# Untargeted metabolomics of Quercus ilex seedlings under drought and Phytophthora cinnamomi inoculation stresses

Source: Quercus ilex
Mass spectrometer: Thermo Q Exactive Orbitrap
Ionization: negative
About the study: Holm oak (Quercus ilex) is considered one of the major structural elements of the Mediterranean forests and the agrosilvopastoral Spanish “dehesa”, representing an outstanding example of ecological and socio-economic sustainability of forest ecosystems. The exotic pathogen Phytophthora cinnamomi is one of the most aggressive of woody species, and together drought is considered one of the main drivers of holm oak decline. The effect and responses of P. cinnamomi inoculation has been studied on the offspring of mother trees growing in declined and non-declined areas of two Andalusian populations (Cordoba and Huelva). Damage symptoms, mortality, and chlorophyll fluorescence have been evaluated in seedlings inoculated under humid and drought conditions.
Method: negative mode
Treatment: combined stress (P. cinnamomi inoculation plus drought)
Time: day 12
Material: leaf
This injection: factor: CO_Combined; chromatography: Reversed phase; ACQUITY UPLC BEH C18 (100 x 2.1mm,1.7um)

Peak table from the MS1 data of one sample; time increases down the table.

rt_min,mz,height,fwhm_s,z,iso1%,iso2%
0.59,231.9308,1.3e6,3,-,-,-
0.59,631.0567,8.4e5,3,-,-,-
0.59,350.9495,8.0e5,4,-,-,-
0.59,283.9023,7.1e5,4,-,-,-
0.60,252.9728,3.2e6,4,-,-,-
0.60,605.1927,1.3e6,3,1,35,-
0.60,284.0385,8.7e5,3,-,-,-
0.61,483.0671,1.0e6,9,-,-,-
0.61,231.0315,8.5e5,2,-,-,-
0.61,112.4199,1.3e6,3,-,-,-
0.61,113.5541,8.1e5,5,-,-,-
0.62,112.4190,1.1e6,2,-,-,-
0.62,113.5563,1.0e6,2,-,-,-
0.62,343.1240,7.5e5,5,-,-,-
0.63,151.0398,1.4e6,56,-,-,-
0.63,227.9816,7.5e5,7,1,24,-
0.63,164.0644,7.4e5,5,-,-,-
0.63,181.0175,7.0e5,3,-,-,-
0.64,210.9622,4.1e6,12,-,-,-
0.64,331.0666,1.9e6,14,-,-,-
0.64,261.0377,1.3e6,4,-,-,-
0.64,113.5549,1.3e6,4,-,-,-
0.64,188.0564,6.5e5,3,-,-,-
0.64,313.1137,1.3e6,7,1,15,-
0.64,248.9601,9.2e5,4,-,-,-
0.64,216.9188,8.3e5,11,-,-,-
0.65,112.9932,6.8e5,5,-,-,-
0.66,129.0191,2.4e6,2,-,-,-
0.66,389.0358,8.3e5,5,-,-,-
0.67,259.0221,9.5e5,11,-,-,-
0.68,673.0889,6.7e5,9,-,-,-
0.68,111.0087,7.4e6,3,-,-,-
0.68,172.0614,1.8e6,11,1,10,-
0.69,294.9930,7.4e5,9,-,-,-
0.70,191.0110,1.5e6,5,-,-,-
0.70,113.5553,7.5e5,3,-,-,-
0.70,112.4207,7.4e5,7,-,-,-
0.71,191.0314,6.9e5,8,-,-,-
0.71,191.0124,1.4e6,3,-,-,-
0.71,435.9577,8.3e5,5,1,25,-
